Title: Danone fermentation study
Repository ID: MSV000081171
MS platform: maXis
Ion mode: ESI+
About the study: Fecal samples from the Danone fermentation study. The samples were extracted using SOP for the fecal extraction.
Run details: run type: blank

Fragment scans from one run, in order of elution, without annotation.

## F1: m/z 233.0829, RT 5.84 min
strong (>30%): 105.0103 105.0332 127.1233 160.9922 190.9633 197.0103 203.0978 207.0153 211.9417 215.0280 216.0276

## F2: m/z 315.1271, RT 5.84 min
strong (>30%): 149.0605
medium (5-30%): 105.0336 150.0621
weak (<5%): 98.9896 106.0875 107.0402 126.0251 162.0886 197.1965 202.2235 270.9305 273.0518 313.1492 313.2411

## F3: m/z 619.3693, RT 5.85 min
strong (>30%): 619.3632
medium (5-30%): 123.0029 171.1006 172.9495 178.9362 192.8894 384.8816 426.8149 484.9215 503.2853 509.9759 516.3026 559.9174 574.3857

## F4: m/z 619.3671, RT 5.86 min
strong (>30%): 619.3668
medium (5-30%): 111.1169 142.9479 274.9261 336.9468 365.1339 378.7799 478.3374 483.0470 518.2781 518.8010 532.8415 563.4758 573.3757

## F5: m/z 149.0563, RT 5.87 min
strong (>30%): 149.0593
medium (5-30%): 105.0336
weak (<5%): 106.0309

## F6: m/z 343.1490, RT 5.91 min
strong (>30%): 105.0339 163.0746
medium (5-30%): 106.0564 136.9290 149.0636 162.0134 164.0756 283.0220 318.8134 323.1826 341.2562
weak (<5%): 162.9694 180.0477 273.8946

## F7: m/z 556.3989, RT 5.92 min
strong (>30%): 242.2860
medium (5-30%): 117.9793 157.1246 199.1838 201.1068 225.0175 239.1752 243.0224 276.8225 337.1016 398.8249 424.1201 480.0969 498.8130

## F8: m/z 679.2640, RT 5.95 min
strong (>30%): 337.1035 365.1358
medium (5-30%): 290.8615 338.1103 365.0387 366.1375
weak (<5%): 308.9930 367.1349 382.8454 421.0137 486.2290 591.4651 647.0489 677.3845

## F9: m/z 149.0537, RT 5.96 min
strong (>30%): 105.0329 106.0381
medium (5-30%): 105.0071 116.9344

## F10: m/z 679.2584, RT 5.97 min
strong (>30%): 337.1027 365.1360
medium (5-30%): 338.1142 366.1094 366.1402
weak (<5%): 163.0672 197.0124 232.9116 354.8654 405.0364 426.4601 444.0833 534.7747 623.3116

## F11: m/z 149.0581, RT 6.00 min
strong (>30%): 149.0587
medium (5-30%): 105.0299
weak (<5%): 98.9996 122.8976 140.9500

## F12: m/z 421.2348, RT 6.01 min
strong (>30%): 421.2359
medium (5-30%): 106.0290 146.9796 152.9834 160.9920 190.9631 193.0749 233.0936 278.8674 292.9054 321.1452 328.7934 337.0969 402.9707
